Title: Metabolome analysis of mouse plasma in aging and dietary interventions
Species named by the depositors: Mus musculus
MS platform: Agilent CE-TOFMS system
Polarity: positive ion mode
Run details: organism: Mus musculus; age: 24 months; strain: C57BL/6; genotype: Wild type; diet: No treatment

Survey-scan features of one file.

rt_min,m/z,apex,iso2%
2.32,67.191,3.1e3,-
2.33,66.230,8.1e3,-
2.33,101.013,2.3e3,-
2.35,66.549,4.7e3,-
2.35,385.299,2.4e3,-
2.36,93.053,5.7e3,-
2.36,162.991,3.6e3,-
2.37,153.031,7.0e3,-
2.38,297.239,3.0e3,-
2.40,84.963,2.3e3,-
2.42,67.370,2.5e3,-
2.44,93.092,4.8e3,-
2.44,197.229,2.5e3,-
2.45,66.531,4.8e3,-
2.45,107.073,3.5e3,-
2.45,87.079,2.8e3,-
2.46,66.024,8.6e3,-
2.47,67.026,3.2e3,-
2.47,67.332,2.5e3,-
2.49,83.149,2.7e3,-
2.50,68.997,6.1e3,-
2.50,162.991,3.4e3,-
2.50,64.017,3.2e3,-
2.52,66.601,4.6e3,-
2.54,66.747,4.0e3,-
2.54,267.234,2.3e3,-
2.54,122.059,2.2e3,-
2.55,84.073,2.2e3,-
2.57,129.029,7.3e3,-
2.58,68.020,4.3e3,-
2.58,64.980,2.7e3,-
2.59,66.230,7.8e3,-
2.59,369.295,4.1e3,-
2.59,68.072,2.6e3,-
2.60,161.059,2.9e3,-
2.62,66.540,5.1e3,-
2.62,66.662,4.3e3,-
2.62,182.033,3.2e3,-
2.63,425.220,7.0e3,-
2.64,153.036,6.6e3,-
2.64,165.063,6.0e3,-
2.64,162.991,3.6e3,-
2.64,197.224,2.3e3,-
2.65,135.028,3.1e3,-
2.65,67.370,2.7e3,-
2.65,87.077,2.6e3,-
2.67,67.541,2.2e3,-
2.68,66.343,6.4e3,-
2.68,66.531,4.8e3,-
2.69,87.079,2.8e3,-
2.69,297.246,2.6e3,-
2.72,68.017,4.0e3,-
2.72,197.229,2.3e3,-
2.73,425.213,6.4e3,-
2.74,59.049,2.6e3,-
2.76,116.997,4.5e3,-
2.76,66.940,3.4e3,-
2.76,101.009,2.2e3,-
2.79,153.031,6.8e3,-
2.79,66.681,4.3e3,-
2.80,93.050,5.3e3,-
2.82,129.033,7.5e3,-
2.83,68.023,3.7e3,-
2.85,66.005,8.6e3,-
2.85,311.255,5.0e3,-
2.85,135.028,3.2e3,-
2.85,134.039,3.0e3,-
2.86,116.986,4.2e3,-
2.86,165.013,2.5e3,-
2.87,164.984,3.0e3,-
2.87,68.076,3.0e3,-
2.87,117.006,2.8e3,-
2.87,297.245,2.6e3,-
2.88,129.029,6.9e3,-
2.90,83.149,2.7e3,-
2.90,197.224,2.5e3,-
2.92,425.213,6.1e3,-
2.92,66.568,4.8e3,-
2.92,66.888,3.6e3,-
2.94,377.330,3.1e3,-
2.94,385.291,2.7e3,-
2.94,429.320,2.3e3,-
2.96,67.323,2.6e3,-
2.97,67.025,3.5e3,-
2.97,267.229,2.5e3,-
2.98,153.035,6.5e3,-
2.98,66.672,4.4e3,-
2.98,97.211,2.4e3,-
3.00,165.021,2.3e3,-
3.02,425.220,6.9e3,-
3.02,162.995,3.6e3,-
3.03,129.029,7.6e3,-
3.05,183.211,2.6e3,-
3.05,385.299,2.4e3,-
3.07,68.018,4.2e3,-
3.07,107.069,3.7e3,-
3.07,87.080,2.6e3,-
3.08,84.961,2.3e3,-
3.09,66.804,3.8e3,-
3.09,135.024,2.9e3,-
3.10,164.984,3.2e3,-
3.10,165.013,2.8e3,-
3.12,64.984,2.8e3,-
3.16,425.213,6.2e3,-
3.18,67.370,2.6e3,-
3.19,66.973,3.3e3,-
3.20,67.200,2.9e3,-
3.20,67.219,2.9e3,-
3.20,267.228,2.4e3,-
3.22,153.031,6.6e3,-
3.23,66.230,8.1e3,-
3.23,66.437,5.5e3,-
3.25,68.022,4.1e3,-
3.26,66.761,4.0e3,-
3.28,66.625,4.5e3,-
3.29,68.997,6.0e3,-
3.29,297.245,2.5e3,-
3.29,97.203,2.2e3,-
3.30,87.081,2.3e3,-
3.33,135.028,3.0e3,-
3.36,129.033,7.1e3,-
3.38,67.276,2.8e3,-
3.38,67.512,2.2e3,-
3.39,116.986,5.0e3,-
3.39,117.010,3.1e3,-
3.39,87.077,2.2e3,-
3.40,93.092,4.9e3,-
3.40,66.629,4.5e3,-
3.42,107.073,3.7e3,-
3.44,67.332,2.5e3,-
3.45,425.220,6.6e3,-
3.49,68.017,4.4e3,-
3.49,135.024,3.0e3,-
3.49,117.007,2.6e3,-
3.50,164.984,3.0e3,-
3.52,153.031,7.4e3,-
3.52,267.228,2.4e3,-
3.54,97.171,7.4e3,-
3.54,87.042,3.8e3,-
3.56,182.038,3.2e3,-
3.56,87.080,2.9e3,-
3.58,67.323,2.7e3,-
3.59,162.996,4.0e3,-
3.60,165.063,6.2e3,-
3.60,107.069,3.9e3,-
3.60,135.024,3.2e3,-
3.62,97.212,2.4e3,-
3.63,64.017,3.1e3,-
3.66,425.213,6.9e3,-
3.66,66.436,5.9e3,-
3.66,151.095,4.9e3,-
3.67,83.150,2.5e3,-
3.68,66.352,6.2e3,-
3.68,87.080,2.5e3,-
3.69,66.766,3.8e3,-
3.70,129.029,8.1e3,-
3.72,67.026,3.0e3,-
3.74,377.330,3.3e3,-
3.75,129.033,6.9e3,-
3.75,135.024,3.2e3,-
3.75,122.059,2.6e3,-
3.76,68.018,4.7e3,-
3.77,66.024,8.6e3,-
3.77,162.996,3.6e3,-
3.77,64.975,2.6e3,-
3.77,267.229,2.4e3,-
3.77,64.951,2.2e3,-
3.79,65.996,8.7e3,-
3.80,107.073,3.5e3,-
3.80,67.021,3.3e3,-
3.80,135.028,2.9e3,-
3.82,66.324,6.7e3,-
3.83,93.053,6.0e3,-
3.83,117.010,2.7e3,-
3.83,64.905,2.2e3,-
3.84,385.291,2.7e3,-
3.84,67.351,2.4e3,-
3.84,84.961,2.3e3,-
3.85,165.063,5.5e3,-
3.85,67.427,2.4e3,-
3.85,67.399,2.3e3,-
3.87,129.029,7.4e3,-
3.88,107.069,3.6e3,-
3.88,66.945,3.5e3,-
3.89,87.077,2.3e3,-
3.93,162.991,4.2e3,-
3.94,297.239,3.0e3,-
3.94,135.028,2.9e3,-
3.95,164.985,3.0e3,-
3.98,116.986,5.3e3,-
3.98,64.016,2.8e3,-
3.99,66.347,6.4e3,-
3.99,457.347,2.8e3,-
4.00,135.024,3.0e3,-
4.02,66.686,4.3e3,-
4.03,129.029,7.4e3,-
4.03,369.302,5.1e3,-
4.03,67.021,3.4e3,-
4.05,67.219,2.9e3,-
4.06,197.224,2.4e3,-
